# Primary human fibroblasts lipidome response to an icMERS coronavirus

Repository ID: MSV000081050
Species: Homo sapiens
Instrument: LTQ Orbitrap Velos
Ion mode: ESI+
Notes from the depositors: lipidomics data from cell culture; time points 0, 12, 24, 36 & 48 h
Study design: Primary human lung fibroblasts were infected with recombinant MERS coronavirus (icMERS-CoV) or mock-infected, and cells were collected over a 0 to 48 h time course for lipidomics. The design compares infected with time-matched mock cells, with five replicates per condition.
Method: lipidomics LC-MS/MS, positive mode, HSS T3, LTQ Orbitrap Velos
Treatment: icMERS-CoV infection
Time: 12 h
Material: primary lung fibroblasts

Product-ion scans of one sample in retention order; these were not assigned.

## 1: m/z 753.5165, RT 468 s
peak_mz	Height (%)
378.335	63
377.348	100
376.347	66

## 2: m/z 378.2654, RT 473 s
peak_mz	Height (%)
360.293	9
359.311	76
304.245	6
303.208	54
302.204	13
295.203	8
294.226	100
293.221	39
276.220	4
210.166	8
209.086	7

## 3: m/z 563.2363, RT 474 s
peak_mz	Height (%)
546.319	56
545.426	100
519.302	15
510.068	19
505.392	10
504.281	10
503.379	30
487.050	13
481.358	11
477.343	9
431.772	18
411.083	9
405.371	13
390.983	12
376.366	36
366.379	12
353.742	9
337.319	12
297.276	8
233.089	10
188.098	9
186.198	9

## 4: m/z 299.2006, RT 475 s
peak_mz	Height (%)
282.178	20
281.278	100
269.294	14
267.282	11
255.258	15
253.311	79
243.112	15
241.205	12
240.220	9
239.232	24
227.179	10
225.208	12
222.089	14
211.225	44
185.083	35
181.138	9
179.176	16
172.130	12
171.126	41
157.074	13
145.053	82
83.014	17

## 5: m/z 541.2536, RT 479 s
peak_mz	Height (%)
524.333	6
523.273	14
505.272	2
497.368	16
469.164	24
451.228	100
425.338	7
407.209	2
404.308	7
392.311	3
376.374	4
350.174	4
341.208	12
323.134	24
291.213	3
269.164	8
218.999	3
201.139	4
166.130	2
147.091	3
128.977	4

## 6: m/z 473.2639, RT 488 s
peak_mz	Height (%)
456.508	14
455.510	100
443.732	17
441.358	15
437.388	19
417.362	22
415.347	43
413.397	25
409.455	15
395.254	17
393.424	13
377.386	12
365.376	14
357.422	46
333.310	15
325.255	14
302.309	11
296.308	10
266.286	15
265.304	10
253.999	14
210.198	12

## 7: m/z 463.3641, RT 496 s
peak_mz	Height (%)
446.290	21
445.536	5
418.363	15
417.392	3
376.344	100
361.318	4
291.243	2

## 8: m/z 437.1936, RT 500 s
peak_mz	Height (%)
422.939	7
420.460	46
419.304	93
405.360	9
392.371	100
391.230	28
388.278	8
380.207	8
379.264	70
377.270	40
374.363	12
361.378	16
323.107	6
287.207	8
267.285	10
252.130	7
241.182	6
228.169	6
227.236	14
211.083	8
210.182	42
209.148	11

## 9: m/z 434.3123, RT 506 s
peak_mz	Height (%)
425.237	20
423.761	8
417.284	100
416.430	91
390.255	11
389.240	10
376.422	48
375.678	19
349.053	14
334.843	20
330.210	7
324.240	7
323.128	10
322.155	13
319.339	8
286.315	11
265.234	8
253.187	7
228.167	11
225.246	94
203.179	8
193.145	7

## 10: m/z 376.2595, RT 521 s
peak_mz	Height (%)
367.262	3
359.334	20
358.337	100
357.337	8
355.663	4
348.326	3
344.252	3
341.306	6
331.279	7
302.228	48
293.210	98
292.339	3
278.119	4
275.066	5
274.285	3
220.166	3
209.153	28
191.214	3
167.146	5
125.084	3
115.004	3
113.079	3

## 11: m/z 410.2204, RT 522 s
peak_mz	Height (%)
393.287	70
392.419	100
386.950	10
375.400	19
368.291	7
365.448	35
350.430	10
346.721	10
337.247	8
336.204	41
330.398	9
328.304	10
327.207	53
326.288	7
311.337	6
309.278	20
298.373	9
293.209	6
283.185	5
262.200	7
154.095	11
122.046	5

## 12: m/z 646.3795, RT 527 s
peak_mz	Height (%)
601.412	100
583.416	6
529.347	22
511.338	3
401.280	17
329.155	3
201.074	8

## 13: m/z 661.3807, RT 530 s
peak_mz	Height (%)
644.533	100
643.609	86
626.480	19
603.461	39
602.707	81
601.371	18
577.248	16
549.516	25
548.425	14
541.415	12
513.459	13
508.530	20
473.325	19
461.199	26
440.492	17
421.160	15
419.478	61
381.417	21
365.249	45
353.670	15
291.981	18
247.154	29

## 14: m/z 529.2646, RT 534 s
peak_mz	Height (%)
512.429	3
511.286	34
419.214	6
401.189	100
383.189	3
329.125	29
311.190	8
201.037	25

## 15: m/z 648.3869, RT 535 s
peak_mz	Height (%)
631.396	3
613.421	51
603.412	100
602.471	11
585.500	5
559.400	9
531.336	19
530.369	6
529.332	2
431.354	3
427.363	6
403.341	11
402.228	5
401.373	3
245.154	2
201.082	5

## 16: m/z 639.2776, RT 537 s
peak_mz	Height (%)
631.052	15
622.347	100
621.580	39
613.390	4
604.447	16
594.392	33
593.388	11
581.452	4
579.539	5
578.712	4
563.607	9
554.549	10
499.364	14
481.070	5
445.474	4
415.374	9
388.348	4
381.319	7
371.261	4
365.426	10
351.120	5
337.335	10

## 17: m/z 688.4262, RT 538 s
peak_mz	Height (%)
671.502	41
670.332	44
653.670	9
652.259	8
629.840	25
610.903	7
601.448	100
583.585	5
558.035	6
529.593	17
519.343	5
478.261	7
401.391	7
367.279	11
365.350	5
349.430	12
324.227	15
312.224	28
305.921	18
300.355	6
287.237	17
235.280	7

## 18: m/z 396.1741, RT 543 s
peak_mz	Height (%)
311.127	3
229.080	100
228.086	5
227.083	2
192.109	2
191.107	52
161.096	23
135.080	11

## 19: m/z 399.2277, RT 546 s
peak_mz	Height (%)
382.175	12
381.320	13
367.286	2
364.277	13
363.121	100
354.374	4
339.182	12
336.254	4
324.950	4
321.228	4
311.187	3
299.144	33
297.200	4
273.289	4
267.150	4
255.191	16
231.129	5
229.970	4
225.110	5
199.088	4
194.099	3
129.063	5

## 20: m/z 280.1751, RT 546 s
peak_mz	Height (%)
265.020	100
257.831	45
240.930	43
125.015	92

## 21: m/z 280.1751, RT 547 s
peak_mz	Height (%)
263.125	66
262.218	40
253.055	3
248.250	5
245.230	3
244.195	5
239.258	3
234.243	4
224.206	2
221.988	4
207.060	31
206.080	26
205.064	8
194.175	5
175.043	5
150.968	30
149.066	5
145.027	100
138.088	2
119.062	3
88.976	62
86.940	2

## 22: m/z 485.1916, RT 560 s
peak_mz	Height (%)
477.053	15
468.478	65
467.530	100
466.653	18
445.028	8
440.468	18
427.394	12
425.284	60
412.349	8
408.366	15
404.274	10
401.372	11
400.201	16
399.333	10
392.771	13
380.235	8
327.096	8
323.227	9
311.321	10
274.318	10
163.095	10
132.143	10

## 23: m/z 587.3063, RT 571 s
peak_mz	Height (%)
572.415	15
570.362	5
569.443	10
529.360	4
527.331	2
515.394	40
487.864	2
464.274	2
441.285	49
419.344	2
401.287	9
391.888	3
387.223	100
259.097	2
255.105	12
241.072	18
201.021	54
187.011	25
183.075	6
129.014	4

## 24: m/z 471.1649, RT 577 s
peak_mz	Height (%)
453.320	10
435.125	7
427.150	14
403.059	80
386.074	2
385.090	100
261.051	10
217.031	3
199.013	16
192.977	76

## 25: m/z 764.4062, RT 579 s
peak_mz	Height (%)
747.437	36
688.130	2
687.456	100
629.358	21
615.360	6
501.358	84
487.402	84
441.492	2
387.200	2
315.173	17
301.134	60
287.173	13

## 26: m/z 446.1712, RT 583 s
peak_mz	Height (%)
430.229	14
429.270	100
428.492	16
411.380	3
401.323	11
388.478	4
383.419	2
342.199	3
279.227	3
191.043	3

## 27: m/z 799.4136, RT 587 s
peak_mz	Height (%)
781.519	8
764.792	10
741.514	100
739.373	8
736.359	12
723.882	12
717.700	9
709.285	11
695.349	8
694.578	16
683.631	13
669.278	7
651.408	7
637.096	7
632.711	11
630.672	8
592.768	13
513.353	7
487.385	7
427.411	9
401.172	7
301.247	10

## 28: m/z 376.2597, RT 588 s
peak_mz	Height (%)
359.335	15
358.390	84
357.194	4
341.242	14
340.347	4
331.340	100
318.338	3
316.128	10
306.355	12
304.362	3
302.239	8
301.320	13
293.328	36
291.709	16
285.313	5
282.178	4
273.017	10
271.229	5
231.168	3
209.096	28
201.081	4
191.162	4

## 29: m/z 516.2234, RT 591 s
peak_mz	Height (%)
499.159	100
449.260	23
402.945	19
303.036	23
215.795	20
198.003	21
183.930	24
97.063	18
90.938	18
90.936	17

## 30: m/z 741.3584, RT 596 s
peak_mz	Height (%)
724.280	3
723.293	21
706.428	12
705.666	7
697.388	18
681.341	4
669.315	39
651.324	100
643.471	4
607.407	14
541.285	25
535.333	6
523.312	4
469.153	3
451.284	10
425.229	4
419.205	3
401.223	15
341.100	4
329.148	5
323.124	6
201.081	7

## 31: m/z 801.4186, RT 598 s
peak_mz	Height (%)
784.797	24
783.076	29
765.352	19
747.844	14
743.643	100
742.567	35
741.641	43
727.708	13
712.845	30
707.431	16
669.481	16
665.694	20
627.271	58
625.441	17
551.432	34
539.349	39
527.116	12
507.201	11
443.346	21
391.369	11
294.188	15
184.007	12

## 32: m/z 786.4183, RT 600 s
peak_mz	Height (%)
741.461	100
726.141	2
723.505	5
697.563	7
669.378	17
651.342	33
607.482	3
541.395	7
451.307	4
401.313	5
323.249	2

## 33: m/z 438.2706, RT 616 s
peak_mz	Height (%)
421.304	56
420.435	5
393.296	100
392.340	12

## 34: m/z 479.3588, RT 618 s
peak_mz	Height (%)
462.385	2
461.406	6
434.394	10
402.322	12
392.288	100

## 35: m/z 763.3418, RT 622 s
peak_mz	Height (%)
751.688	15
746.650	38
745.584	7
720.526	11
718.738	8
711.630	13
705.590	7
703.485	10
702.339	8
678.881	10
665.518	6
604.675	8
578.622	100
562.267	9
515.422	7
449.963	15
415.406	5
371.022	15
266.285	12
265.177	7
227.282	10
199.116	16

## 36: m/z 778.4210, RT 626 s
peak_mz	Height (%)
761.509	100
701.530	58
643.378	6
629.476	4
515.407	23
501.357	61
441.422	5
315.211	26
301.206	23
255.168	3

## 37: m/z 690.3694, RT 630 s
peak_mz	Height (%)
673.435	21
672.405	7
655.413	7
619.292	12
613.421	59
601.383	20
559.391	18
555.319	14
501.351	20
487.386	25
473.269	100
427.211	51
413.231	15
373.206	21
301.096	8
287.079	51
241.061	26
226.990	11
187.057	8

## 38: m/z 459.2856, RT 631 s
peak_mz	Height (%)
442.406	11
441.296	14
424.299	10
423.246	100
412.215	3
403.251	5
400.278	2
399.000	6
396.109	3
313.099	2
311.298	2
259.295	3
221.248	2

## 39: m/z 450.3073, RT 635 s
peak_mz	Height (%)
434.233	7
433.306	11
432.459	13
415.255	60
405.359	10
404.390	9
403.260	12
392.356	71
391.314	6
390.252	12
385.268	7
359.224	5
303.261	4
283.142	100
271.182	4
265.081	15
247.199	6
209.172	9
191.194	88
173.130	16
161.005	6
135.089	4

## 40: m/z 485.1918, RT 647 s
peak_mz	Height (%)
476.973	74
470.054	8
469.047	5
468.423	82
467.325	100
466.271	6
458.137	6
456.520	4
455.414	6
453.336	14
449.904	5
449.121	7
426.418	13
425.331	18
424.254	13
404.312	5
359.265	17
327.329	8
319.087	50
291.259	5
253.150	5
191.016	6

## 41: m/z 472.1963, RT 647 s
peak_mz	Height (%)
465.783	5
403.108	5
394.956	4
386.095	84
385.092	100
360.081	6
359.076	11
342.069	18
341.065	32
338.777	4
304.177	4
261.112	7
247.027	4
237.075	12
217.086	15
199.077	8
194.052	6
193.050	50
149.023	14
104.869	3
104.095	3
96.882	3

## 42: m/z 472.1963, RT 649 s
peak_mz	Height (%)
455.488	41
454.543	17
439.471	4
437.466	11
436.499	6
427.324	10
414.449	10
411.760	4
409.475	9
404.426	5
392.389	4
387.230	6
386.289	100
385.194	73
383.313	5
373.385	8
370.437	4
329.265	9
315.109	4
227.185	9
193.119	6
187.094	5

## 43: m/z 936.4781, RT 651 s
peak_mz	Height (%)
919.583	5
901.621	15
859.644	57
801.499	19
701.502	4
673.482	100
659.462	15
615.532	6
601.467	2
515.500	3
501.369	4
487.304	36
473.340	24
427.418	3
315.206	2
301.241	17
287.136	26

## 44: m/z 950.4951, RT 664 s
peak_mz	Height (%)
933.569	11
932.525	4
873.558	89
815.541	26
801.513	8
701.465	3
688.144	6
687.455	100
673.437	65
629.545	3
627.471	3
615.518	5
501.424	35
487.289	61
473.355	14
427.338	3
387.228	5
373.197	3
315.285	3
301.174	32
287.091	14
241.069	3

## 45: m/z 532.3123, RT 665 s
peak_mz	Height (%)
516.056	3
515.369	100
514.503	17
461.306	51
459.782	3
455.334	92
443.226	9
401.248	18
315.223	89
255.142	72
201.085	17
183.079	4
115.015	17

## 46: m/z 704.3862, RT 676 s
peak_mz	Height (%)
687.322	12
633.285	8
627.427	72
615.412	18
573.375	15
569.424	10
515.464	7
501.354	19
487.394	100
441.310	66
427.389	25
387.295	8
373.276	9
315.263	3
301.180	46
287.130	17
255.183	15
241.133	30
187.136	5

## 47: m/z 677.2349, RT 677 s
peak_mz	Height (%)
668.150	100
660.362	84
659.474	29
651.162	29
633.466	18
630.688	14
624.483	26
618.401	21
616.839	64
615.348	45
592.408	35
589.463	17
559.586	22
505.030	16
470.828	48
449.259	15
433.497	15
357.165	28
344.178	20
343.006	14
325.053	16
230.192	40

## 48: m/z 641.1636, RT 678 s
peak_mz	Height (%)
624.352	48
623.720	68
622.644	35
606.506	50
601.378	37
583.267	45
581.565	58
567.440	36
556.992	44
538.885	36
531.921	55
508.431	35
502.439	51
493.303	33
475.386	65
451.304	100
399.921	49
386.012	35
370.425	60
359.182	45
329.052	36
315.259	43

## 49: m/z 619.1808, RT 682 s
peak_mz	Height (%)
602.383	41
601.336	79
583.296	4
561.351	3
534.185	3
533.181	100
507.532	3
489.168	3
453.269	9
401.356	4
385.089	43
359.020	4
341.142	11
261.140	8
243.075	4
235.088	13
217.114	2
201.109	3
198.981	7
192.969	68
148.931	32

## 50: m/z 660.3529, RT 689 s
peak_mz	Height (%)
643.446	100
642.605	8
625.467	23
598.389	2
573.707	2
569.284	6
555.422	2
549.468	6
531.431	3
493.377	81
475.309	25
339.214	5
327.281	3
325.257	3
209.127	6
191.020	8

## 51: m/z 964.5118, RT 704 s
peak_mz	Height (%)
964.525	70
947.715	56
947.034	18
887.484	100
829.570	17
815.546	16
701.403	60
699.721	3
687.362	84
629.482	5
573.445	4
515.300	19
501.284	70
487.352	32
441.390	8
387.196	5
373.342	3
329.244	4
315.154	22
301.131	48
287.246	4
241.093	4

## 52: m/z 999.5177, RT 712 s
peak_mz	Height (%)
942.613	27
941.554	100
939.842	12
897.540	23
858.766	17
851.650	89
823.160	35
773.652	12
741.460	14
665.490	16
651.397	15
644.365	13
610.422	15
601.460	16
565.185	22
488.589	35
443.364	6
400.215	5
241.187	6

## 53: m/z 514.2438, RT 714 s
peak_mz	Height (%)
505.789	13
497.605	25
496.478	70
495.223	4
479.355	7
470.558	2
469.253	100
451.422	5
438.158	2
429.337	13
369.045	3
343.262	2
325.180	2
314.266	2
247.280	2
228.154	3

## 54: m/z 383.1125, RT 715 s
peak_mz	Height (%)
365.314	8
322.951	2
297.065	48
281.074	2
217.058	100
148.955	100

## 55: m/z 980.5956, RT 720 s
peak_mz	Height (%)
963.713	100
962.985	13
919.749	3
859.681	11
831.662	2
725.660	2
681.552	2
637.463	3
417.269	3
401.293	3
397.339	3
373.276	11
353.247	3
313.258	3
311.235	2
309.228	3
267.131	2
251.202	4
225.074	5

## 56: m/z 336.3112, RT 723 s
peak_mz	Height (%)
327.870	7
320.267	6
319.386	100
318.319	54
280.347	4
279.097	5
276.347	7
269.254	5
266.243	6
258.223	8
233.127	6
230.158	3
220.192	3
215.175	6
212.071	2
207.127	6
206.201	5
195.161	10
148.997	2
140.171	5
119.011	3
113.149	3

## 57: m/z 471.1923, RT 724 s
peak_mz	Height (%)
454.465	4
453.440	10
452.445	4
435.392	2
434.284	2
407.252	2
403.228	3
402.235	2
385.164	60
384.187	100
383.127	21
298.102	3
297.044	2
262.282	3
237.121	3
236.097	11
235.142	10
218.106	6
217.026	7
149.994	4
148.991	8

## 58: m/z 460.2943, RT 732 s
peak_mz	Height (%)
450.379	10
443.396	100
442.513	34
441.698	15
415.405	23
404.267	48
403.324	20
400.358	17
397.405	23
389.323	19
380.469	66
363.300	11
360.186	18
322.216	8
321.393	83
243.218	13
242.206	14
241.175	14
227.186	11
211.182	8
186.996	8
140.173	15

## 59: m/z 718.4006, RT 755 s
peak_mz	Height (%)
701.532	22
700.510	10
647.480	7
641.440	59
629.484	18
587.395	17
583.463	5
529.368	3
515.323	6
501.329	100
455.334	28
441.285	36
401.340	9
387.272	20
315.199	19
301.149	36
255.231	33
241.121	7
201.141	6
187.078	4
183.058	2

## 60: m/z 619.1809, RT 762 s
peak_mz	Height (%)
602.482	10
601.452	20
534.248	5
533.194	100
453.156	4
409.395	3
385.108	27
359.137	4
341.066	13
261.120	4
198.990	5
193.987	2
192.995	31
148.920	18

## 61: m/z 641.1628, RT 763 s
peak_mz	Height (%)
641.161	100
623.604	19
622.590	27
605.432	5
598.016	10
597.144	12
596.520	17
587.333	16
585.399	9
583.696	12
582.113	7
580.589	9
567.348	10
502.932	18
494.385	6
493.497	8
471.292	5
463.056	7
427.210	16
379.210	9
371.268	12
199.087	5

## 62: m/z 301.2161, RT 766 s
peak_mz	Height (%)
283.188	28
273.247	19
265.208	3
259.161	12
255.238	100
245.201	18
231.187	5
227.284	8
217.212	47
199.193	8
193.079	75
179.127	23
173.167	26
151.025	8
149.058	4
147.155	13
135.089	6
133.099	5
123.049	35
121.029	4
109.044	47
105.127	4

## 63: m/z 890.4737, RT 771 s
peak_mz	Height (%)
813.592	36
801.587	26
759.581	14
755.494	11
701.448	28
687.403	20
673.451	100
627.469	48
615.319	5
613.465	14
573.363	18
559.425	6
501.278	9
487.373	66
473.387	22
441.279	22
427.303	26
387.239	14
373.235	11
301.145	20
287.148	18
241.141	14
